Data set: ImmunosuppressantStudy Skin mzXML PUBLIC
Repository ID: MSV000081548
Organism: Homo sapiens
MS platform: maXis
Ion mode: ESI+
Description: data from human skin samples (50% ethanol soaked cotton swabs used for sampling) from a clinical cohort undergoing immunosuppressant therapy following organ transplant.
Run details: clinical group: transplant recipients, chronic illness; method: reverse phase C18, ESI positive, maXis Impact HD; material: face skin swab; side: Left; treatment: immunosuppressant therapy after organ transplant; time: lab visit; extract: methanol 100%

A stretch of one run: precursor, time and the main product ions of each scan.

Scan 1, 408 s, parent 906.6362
255.232 (100), 256.235 (29), 387.306 (13), 133.087 (10), 369.388 (9), 324.330 (7), 906.638 (6), 904.536 (6), 809.557 (6), 779.516 (6), 211.205 (5), 427.310 (5), 749.069 (5), 235.099 (5), 221.143 (5), 461.289 (5), 261.181 (5), 781.466 (5), 89.056 (4), 309.281 (4), 377.212 (4), 361.165 (4), 459.296 (4), 498.234 (4), 566.364 (4), 603.317 (4), 791.950 (4), 85.078 (4), 87.044 (4), 137.134 (4), 362.199 (4), 95.086 (4), 478.305 (4), 523.255 (4), 212.213 (4), 215.179 (4)

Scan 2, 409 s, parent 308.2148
161.096 (100), 135.044 (72), 171.014 (27), 177.056 (9), 155.019 (8), 146.072 (8), 153.003 (6), 172.017 (5), 150.068 (5), 109.067 (5), 151.116 (4), 173.009 (4), 147.046 (4), 203.107 (4), 91.056 (4), 105.033 (3), 125.061 (3), 137.007 (3), 223.121 (3), 105.070 (3), 255.104 (3), 94.042 (3), 117.070 (3), 150.038 (3), 171.051 (3), 240.114 (3), 161.145 (3), 107.048 (2), 118.997 (2), 173.988 (2), 182.121 (2), 107.080 (2), 135.002 (2), 186.877 (2), 154.002 (2), 162.104 (2)

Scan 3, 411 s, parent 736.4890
736.489 (100), 283.262 (16), 256.235 (11), 255.230 (9), 133.086 (7), 283.175 (4), 311.293 (4), 427.311 (4), 285.267 (3), 221.139 (3), 177.115 (3), 734.449 (3), 257.235 (3), 284.269 (3), 89.061 (2), 297.282 (2), 531.316 (2), 147.036 (2), 227.134 (2), 309.284 (2), 595.330 (2), 681.926 (2), 251.125 (2), 258.238 (2), 211.152 (2), 87.044 (2), 289.209 (2), 399.245 (2), 734.140 (2), 437.212 (2), 185.119 (2), 232.076 (2), 276.205 (2), 507.279 (2), 188.106 (2), 202.163 (2)

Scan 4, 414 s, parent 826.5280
283.263 (100), 284.267 (19), 133.086 (12), 311.296 (9), 177.110 (8), 823.451 (7), 309.195 (5), 283.177 (4), 265.167 (4), 377.211 (4), 178.118 (4), 184.073 (4), 824.448 (4), 97.101 (4), 87.045 (4), 117.091 (4), 285.268 (3), 309.278 (3), 134.092 (3), 137.135 (3), 507.306 (3), 345.208 (3), 569.304 (3), 221.138 (3), 281.246 (3), 353.218 (3), 239.236 (3), 283.308 (3), 159.079 (3), 89.060 (3), 537.291 (3), 199.119 (3), 824.551 (3), 240.238 (3), 441.280 (3), 455.303 (3)

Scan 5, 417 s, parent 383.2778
324.325 (100), 383.277 (24), 325.328 (20), 360.184 (5), 337.171 (5), 319.156 (4), 95.084 (4), 131.974 (4), 119.086 (3), 184.997 (3), 149.988 (3), 121.102 (2), 231.076 (2), 81.071 (2), 342.174 (2), 324.211 (2), 275.209 (2), 196.985 (2), 213.061 (2), 188.954 (2), 251.014 (2), 283.132 (2), 312.161 (2), 149.130 (2)

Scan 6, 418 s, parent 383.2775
324.326 (100), 325.332 (26), 383.274 (13), 135.077 (5), 149.984 (4), 319.155 (4), 131.973 (4), 349.374 (4), 324.261 (4), 151.054 (4), 79.053 (4), 107.082 (4), 183.068 (4), 191.002 (4), 301.025 (4), 319.034 (4), 297.235 (3), 339.341 (3), 367.372 (3), 297.286 (3), 283.132 (3), 165.991 (3), 159.119 (2)

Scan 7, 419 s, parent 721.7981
283.262 (100), 311.293 (29), 284.267 (17), 133.086 (16), 177.112 (11), 89.059 (8), 312.297 (7), 283.176 (6), 131.071 (4), 243.120 (4), 327.287 (4), 87.043 (4), 333.193 (4), 144.076 (3), 221.138 (3), 222.143 (3), 184.069 (3), 117.090 (3), 421.242 (3), 377.266 (2), 701.385 (2), 239.244 (2), 377.216 (2), 719.440 (2), 159.105 (2), 179.134 (2), 297.281 (2), 111.082 (2), 199.093 (2), 163.149 (2), 287.147 (2), 677.377 (2)

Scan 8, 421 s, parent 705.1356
311.294 (100), 312.297 (29), 133.086 (23), 177.112 (17), 283.263 (13), 89.059 (13), 221.138 (6), 283.175 (5), 313.298 (5), 284.266 (4), 178.113 (3), 117.091 (3), 168.108 (3), 146.093 (3), 102.068 (3), 265.166 (3), 377.216 (3), 481.269 (2), 569.308 (2), 175.096 (2), 333.186 (2), 124.083 (2), 227.126 (2), 239.147 (2)

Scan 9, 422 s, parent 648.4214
283.262 (100), 284.266 (30), 133.086 (21), 311.292 (14), 177.111 (12), 221.138 (6), 166.090 (6), 89.059 (5), 312.295 (5), 117.090 (5), 525.287 (4), 239.152 (4), 377.214 (3), 160.048 (3), 421.238 (3), 283.175 (3), 399.239 (3), 175.096 (3), 334.161 (3), 144.078 (3), 145.050 (3), 645.274 (3), 110.104 (3), 131.068 (3), 428.276 (3), 551.307 (3), 87.043 (3), 422.243 (2), 205.014 (2), 265.165 (2), 333.189 (2), 464.259 (2), 134.092 (2), 155.105 (2), 333.143 (2), 203.124 (2)

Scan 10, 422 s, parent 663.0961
283.262 (100), 333.143 (37), 311.292 (26), 284.267 (23), 177.111 (17), 133.086 (17), 184.073 (12), 661.360 (12), 221.134 (11), 377.209 (9), 312.295 (8), 123.113 (7), 353.263 (6), 391.188 (6), 89.057 (5), 661.434 (5), 347.178 (5), 397.714 (5), 285.267 (5), 334.151 (5), 455.296 (4), 153.122 (4), 166.092 (4), 203.102 (4), 175.094 (4), 265.163 (4), 307.083 (4), 481.266 (4), 95.084 (4), 135.113 (4), 159.123 (4), 199.101 (4), 237.223 (4), 271.170 (4), 102.068 (4), 124.080 (4)

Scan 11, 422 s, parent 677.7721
311.294 (100), 133.086 (21), 312.297 (20), 177.112 (14), 283.262 (10), 89.060 (8), 102.068 (6), 675.233 (6), 221.138 (5), 333.145 (5), 175.099 (4), 117.090 (4), 313.298 (4), 188.103 (4), 87.044 (4), 517.127 (3), 131.070 (3), 283.174 (3), 284.263 (3), 481.264 (3), 124.079 (3), 595.326 (2), 199.093 (2), 184.070 (2), 309.192 (2), 159.117 (2)

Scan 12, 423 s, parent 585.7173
311.294 (100), 283.262 (82), 133.086 (44), 312.296 (41), 333.146 (36), 277.216 (25), 89.059 (23), 284.265 (22), 177.111 (21), 278.221 (11), 221.138 (11), 199.093 (9), 283.176 (9), 80.053 (9), 421.243 (8), 178.118 (7), 481.261 (6), 95.085 (6), 378.217 (6), 305.154 (6), 222.131 (6), 437.229 (6), 139.055 (5), 278.248 (5), 313.296 (5), 383.194 (5), 138.035 (5), 206.779 (5), 569.311 (5), 309.278 (5), 397.170 (5), 334.146 (4), 333.183 (4), 361.292 (4), 485.302 (4), 507.277 (4)

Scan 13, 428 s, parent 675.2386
675.237 (100), 135.044 (34), 517.130 (23), 133.065 (19), 401.102 (16), 673.241 (15), 133.088 (11), 311.295 (10), 161.095 (10), 518.132 (10), 543.180 (9), 349.272 (7), 135.086 (6), 265.252 (6), 673.457 (5), 361.272 (5), 159.118 (5), 173.130 (5), 536.145 (4), 544.179 (4), 227.128 (4), 399.101 (4), 146.066 (4), 285.239 (4), 255.174 (4), 293.173 (4), 673.307 (4), 384.095 (4), 283.258 (4), 123.116 (4), 313.271 (4), 146.099 (4), 279.172 (4), 327.160 (4), 218.089 (3), 325.171 (3)

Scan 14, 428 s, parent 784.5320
283.263 (100), 311.294 (27), 133.085 (21), 284.268 (18), 307.260 (10), 89.059 (9), 177.113 (8), 330.018 (8), 455.329 (7), 221.136 (7), 312.299 (5), 353.266 (5), 311.162 (5), 456.335 (5), 144.079 (4), 160.045 (4), 134.090 (4), 102.066 (4), 95.085 (4), 269.249 (4), 146.095 (3), 289.248 (3), 312.167 (3), 285.268 (3), 453.328 (3), 190.116 (3), 308.265 (3), 419.224 (3), 227.127 (3), 333.142 (3), 204.069 (3), 239.236 (3), 452.333 (3), 226.078 (3), 281.242 (3), 331.019 (3)

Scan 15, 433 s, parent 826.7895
311.294 (100), 232.075 (51), 368.021 (23), 312.298 (21), 133.086 (21), 233.080 (14), 350.011 (13), 177.112 (12), 250.086 (11), 369.023 (8), 89.058 (7), 283.174 (6), 386.030 (6), 117.093 (5), 210.120 (5), 324.029 (5), 377.209 (4), 134.087 (4), 421.241 (4), 221.139 (4), 85.102 (4), 824.740 (4), 222.093 (4), 465.317 (4), 824.503 (4), 178.114 (3), 195.127 (3), 232.126 (3), 385.213 (3), 703.493 (3), 188.101 (3), 149.094 (3), 507.274 (3), 179.101 (3), 411.361 (3), 251.090 (3)

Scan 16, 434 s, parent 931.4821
250.087 (100), 232.076 (85), 571.096 (47), 483.116 (42), 527.106 (36), 501.127 (23), 465.105 (18), 251.090 (17), 484.119 (16), 572.099 (16), 528.109 (14), 233.080 (13), 683.220 (12), 553.084 (10), 589.106 (9), 402.088 (9), 340.027 (8), 509.095 (8), 411.091 (8), 502.129 (7), 684.224 (7), 466.108 (6), 466.653 (6), 590.109 (4), 514.212 (4), 513.711 (4), 529.110 (4), 573.102 (4), 458.150 (4), 554.089 (4), 322.018 (4), 295.057 (3), 497.095 (3), 510.098 (3), 485.122 (3), 569.101 (3)

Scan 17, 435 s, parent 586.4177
283.264 (100), 284.268 (20), 335.169 (14), 133.087 (11), 228.234 (10), 311.297 (6), 232.078 (6), 228.981 (5), 333.156 (5), 417.175 (5), 89.060 (4), 251.995 (4), 285.272 (4), 336.170 (3), 204.081 (3), 453.193 (3), 337.170 (3), 225.111 (3), 109.103 (3), 312.300 (3), 351.165 (3), 435.182 (3), 223.094 (3), 281.202 (3), 87.044 (2), 81.070 (2), 484.129 (2), 421.242 (2), 385.199 (2), 471.298 (2), 483.106 (2)

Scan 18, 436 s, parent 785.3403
330.020 (100), 332.020 (37), 331.022 (24), 311.295 (20), 442.146 (20), 312.010 (15), 785.339 (15), 286.030 (12), 444.145 (10), 314.006 (8), 333.020 (6), 313.013 (6), 443.150 (5), 424.133 (4), 288.029 (4), 133.088 (4), 177.113 (4), 209.980 (3), 312.300 (3), 423.309 (3), 207.983 (3), 89.061 (3), 673.214 (3), 445.149 (3), 287.033 (3)

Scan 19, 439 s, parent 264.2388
121.028 (100), 139.039 (24), 122.031 (10), 111.042 (4), 140.043 (3), 93.034 (3), 125.130 (3), 80.023 (3), 80.036 (2), 79.054 (2), 163.981 (2), 217.091 (2), 105.070 (2)

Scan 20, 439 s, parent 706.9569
311.294 (100), 312.299 (28), 133.086 (12), 177.113 (10), 89.060 (8), 250.087 (7), 349.270 (5), 377.215 (5), 313.302 (5), 166.091 (4), 221.137 (4), 188.104 (4), 283.174 (3), 309.278 (3), 243.121 (3), 239.149 (3), 232.128 (3), 343.168 (3), 345.161 (3), 175.096 (3), 705.454 (3), 182.058 (3), 265.169 (3), 102.068 (2), 201.110 (2), 419.228 (2), 421.239 (2), 109.101 (2), 87.043 (2), 117.090 (2)

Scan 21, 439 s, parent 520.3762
283.263 (100), 284.268 (14), 232.075 (6), 312.978 (5), 109.103 (4), 123.117 (4), 87.044 (4), 163.069 (4), 285.272 (3), 199.173 (3), 89.062 (3), 133.091 (3), 178.089 (3), 333.184 (3), 177.113 (3), 399.243 (3), 517.273 (3), 137.135 (2), 95.085 (2), 211.094 (2), 441.362 (2), 219.202 (2), 284.755 (2), 314.982 (2), 435.244 (2), 98.948 (2), 121.023 (2), 123.080 (2), 312.255 (2), 320.056 (2), 425.145 (2), 465.272 (2), 110.020 (2), 167.076 (2), 233.982 (2), 307.142 (2)

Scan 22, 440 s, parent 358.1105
228.980 (100), 192.959 (55), 210.969 (39), 229.981 (15), 91.054 (14), 268.300 (13), 208.975 (12), 224.950 (12), 200.986 (11), 251.995 (10), 233.984 (9), 227.990 (8), 232.076 (6), 226.983 (6), 83.082 (5), 109.101 (5), 197.107 (5), 113.059 (5), 154.008 (5), 164.961 (5), 214.962 (4), 194.987 (4), 107.058 (4), 170.976 (4), 193.927 (4), 209.941 (4), 168.984 (4), 174.098 (4), 174.947 (4), 234.984 (4), 296.284 (4), 206.941 (4), 250.087 (4), 135.117 (3), 119.085 (3), 340.917 (3)

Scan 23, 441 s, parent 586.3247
228.979 (100), 461.199 (94), 321.150 (83), 443.188 (58), 210.967 (56), 444.187 (46), 339.165 (41), 462.199 (36), 133.085 (33), 323.166 (32), 341.175 (30), 425.182 (21), 322.157 (20), 192.964 (18), 342.186 (16), 234.146 (15), 125.133 (15), 212.988 (13), 312.300 (13), 312.979 (13), 230.984 (13), 266.999 (12), 411.147 (12), 311.297 (12), 99.044 (12), 168.107 (12), 418.215 (12), 320.973 (11), 367.158 (11), 138.014 (11), 381.185 (11), 185.137 (10), 467.367 (10), 207.136 (10), 293.167 (10), 339.127 (10)

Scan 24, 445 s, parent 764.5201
764.520 (100), 311.294 (13), 284.267 (8), 312.297 (7), 283.262 (5), 285.271 (4), 455.334 (4), 286.273 (2), 177.112 (1)

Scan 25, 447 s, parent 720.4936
720.494 (100), 311.294 (21), 312.297 (6), 284.266 (6), 285.272 (3), 283.263 (3), 347.255 (3), 133.085 (3), 339.324 (3), 177.112 (2), 286.270 (2), 184.075 (2), 265.163 (2), 463.251 (2), 717.467 (1), 718.486 (1)

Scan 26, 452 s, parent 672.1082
311.295 (100), 312.298 (22), 133.085 (19), 283.260 (10), 177.112 (9), 89.060 (9), 339.328 (7), 313.302 (5), 232.075 (5), 243.117 (4), 221.140 (4), 377.217 (3), 95.084 (3), 419.224 (3), 133.066 (3), 175.097 (3), 81.073 (3), 161.096 (3), 421.241 (3), 131.070 (3), 465.264 (3), 284.262 (3), 109.101 (2), 375.203 (2), 333.168 (2), 221.107 (2), 639.351 (2), 267.275 (2), 157.083 (2), 388.211 (2), 413.210 (2), 469.320 (2), 557.362 (2), 283.178 (2), 470.312 (2)

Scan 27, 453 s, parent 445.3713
188.129 (100), 206.139 (20), 401.104 (14), 189.131 (13), 170.119 (9), 102.054 (8), 124.077 (5), 393.350 (5), 411.362 (5), 311.294 (5), 171.122 (4), 142.085 (4), 189.162 (3), 131.087 (3), 402.102 (3), 383.097 (3), 412.363 (3), 225.162 (3), 283.263 (3), 123.114 (3), 285.004 (3), 312.296 (3), 121.063 (3), 309.275 (3), 406.098 (3), 383.359 (2), 427.370 (2), 247.238 (2), 161.141 (2), 194.044 (2), 86.070 (2), 112.077 (2), 190.136 (2), 231.211 (2), 107.087 (2), 121.100 (2)

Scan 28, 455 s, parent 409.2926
283.262 (100), 284.267 (70), 327.162 (34), 329.174 (29), 311.163 (26), 347.191 (26), 307.138 (25), 133.104 (24), 365.194 (24), 388.215 (22), 301.125 (22), 409.295 (21), 255.069 (18), 389.208 (18), 153.090 (16), 310.179 (16), 312.168 (16), 309.147 (16), 311.297 (16), 131.975 (15), 95.085 (15), 174.983 (14), 330.190 (14), 111.077 (14), 398.070 (13), 135.038 (13), 351.182 (13), 232.071 (12), 285.108 (12), 324.328 (12), 199.041 (12), 126.968 (12), 166.991 (12), 93.068 (11), 159.117 (11), 273.049 (11)

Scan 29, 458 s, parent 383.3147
383.311 (100), 213.023 (13), 95.083 (10), 381.326 (10), 136.047 (10), 234.081 (9), 355.195 (8), 117.074 (7), 86.100 (7), 296.135 (7), 212.234 (6), 249.053 (6), 367.181 (6), 277.215 (6), 324.333 (6), 162.970 (6), 141.070 (6), 153.056 (6), 251.182 (5), 139.027 (5), 190.032 (5), 324.284 (5), 109.103 (5), 338.342 (5), 151.151 (5), 214.255 (5), 325.155 (4), 342.043 (4), 325.340 (3), 381.087 (3)

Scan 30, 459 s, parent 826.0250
311.295 (100), 312.299 (44), 826.021 (27), 283.263 (15), 133.087 (11), 377.213 (10), 423.308 (10), 333.189 (8), 313.306 (8), 424.312 (6), 392.215 (6), 823.546 (6), 427.231 (6), 421.290 (5), 166.094 (5), 175.104 (5), 227.129 (5), 303.144 (5), 327.183 (5), 747.515 (5), 195.122 (5), 177.108 (5), 210.119 (5), 242.159 (5), 339.322 (4), 409.243 (4), 182.058 (4), 467.335 (4), 117.069 (4), 200.119 (4), 479.346 (4), 595.324 (4), 310.282 (4), 349.197 (4), 421.247 (4), 483.314 (4)

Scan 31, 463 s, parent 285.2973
135.045 (100), 285.296 (95), 121.102 (76), 91.054 (72), 200.206 (72), 102.093 (69), 111.082 (68), 88.077 (63), 93.070 (57), 107.084 (57), 223.204 (45), 116.103 (43), 100.079 (41), 88.091 (38), 130.134 (38), 144.135 (37), 121.063 (36), 123.118 (36), 125.099 (36), 215.032 (36), 77.055 (35), 81.065 (35), 92.058 (35), 167.143 (35), 119.084 (34), 122.848 (34), 149.133 (34), 216.071 (34), 270.289 (34), 187.007 (33), 191.004 (33), 205.196 (33), 241.050 (33), 240.071 (27), 242.242 (27), 135.115 (26)

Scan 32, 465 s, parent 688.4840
311.295 (100), 312.298 (23), 333.146 (16), 133.085 (10), 283.264 (7), 297.280 (5), 177.113 (5), 298.284 (4), 355.192 (4), 334.149 (4), 261.041 (4), 686.433 (3), 381.297 (3), 309.277 (3), 283.173 (3), 356.192 (3), 685.423 (3), 87.043 (3), 337.168 (3), 95.085 (3), 231.088 (3), 249.254 (3), 221.140 (2), 421.237 (2), 167.068 (2), 341.308 (2), 457.265 (2), 312.259 (2), 199.097 (2), 387.217 (2), 546.339 (2), 171.100 (2), 209.757 (2), 266.169 (2), 463.324 (2), 335.177 (2)

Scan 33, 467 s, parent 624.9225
311.294 (100), 312.297 (24), 622.029 (18), 133.086 (9), 623.028 (5), 177.111 (5), 313.302 (4), 540.004 (3), 439.354 (3), 477.989 (3), 89.058 (2), 239.183 (2), 377.216 (2)

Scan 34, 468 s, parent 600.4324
311.294 (100), 312.297 (29), 133.085 (9), 177.113 (5), 313.302 (4), 297.278 (3), 89.060 (3), 95.085 (3), 134.090 (2)

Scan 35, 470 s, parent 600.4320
311.294 (100), 312.300 (12), 133.086 (6), 451.262 (6), 119.087 (5), 135.046 (5), 89.060 (5), 441.295 (4), 183.104 (4), 123.040 (4), 138.035 (4), 281.190 (4), 527.348 (4), 299.160 (4), 239.128 (3), 281.064 (3), 283.259 (3), 214.152 (3), 205.113 (3), 440.383 (3), 150.131 (3), 171.139 (3), 177.116 (3), 283.212 (3), 151.074 (3), 459.285 (3), 501.338 (3), 298.277 (3), 417.262 (3), 421.242 (3), 95.089 (3), 123.117 (3), 297.273 (3), 312.365 (3), 377.207 (3), 425.211 (3)

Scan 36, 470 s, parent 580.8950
311.294 (100), 312.298 (30), 313.299 (5), 133.087 (5), 177.112 (5), 89.058 (4), 95.087 (2), 221.140 (2), 377.214 (2), 421.239 (2)

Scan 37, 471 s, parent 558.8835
311.295 (100), 312.298 (28), 133.085 (6), 89.059 (5), 313.301 (4), 177.110 (4), 95.085 (3), 349.270 (3), 233.112 (3)

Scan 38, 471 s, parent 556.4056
311.295 (100), 312.297 (24), 95.084 (7), 377.208 (7), 177.115 (4), 133.089 (4), 313.301 (3), 123.118 (3), 89.059 (3), 109.105 (3), 123.043 (3), 281.054 (2), 279.045 (2), 525.284 (2), 139.079 (2)

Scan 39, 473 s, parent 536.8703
311.296 (100), 312.298 (23), 95.084 (12), 525.288 (10), 165.090 (9), 133.086 (7), 534.332 (7), 261.142 (6), 151.086 (5), 349.254 (5), 421.231 (5), 525.375 (5), 350.105 (4), 415.280 (4), 207.172 (4), 253.095 (4), 355.232 (4), 475.296 (4), 137.099 (4), 207.072 (4), 271.144 (4), 349.208 (4), 533.835 (4), 534.390 (4), 93.066 (4), 117.088 (4), 124.119 (4), 207.146 (4), 253.142 (4), 256.267 (4), 364.180 (4), 427.292 (4), 171.124 (4), 213.119 (4)

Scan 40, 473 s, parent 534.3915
311.295 (100), 312.298 (17), 259.155 (13), 534.390 (13), 327.285 (12), 499.367 (11), 532.362 (10), 313.277 (10), 282.281 (9), 277.147 (9), 190.122 (8), 241.148 (8), 169.995 (8), 203.129 (8), 275.275 (8), 196.013 (8), 532.411 (7), 232.083 (7), 423.202 (7), 151.145 (7), 315.056 (7), 349.148 (7), 354.193 (7), 105.028 (7), 133.070 (7), 211.095 (7), 489.273 (7), 152.042 (6), 186.085 (6), 252.161 (6), 313.232 (6), 177.115 (6), 247.105 (6), 253.054 (6), 261.084 (6), 385.346 (6)
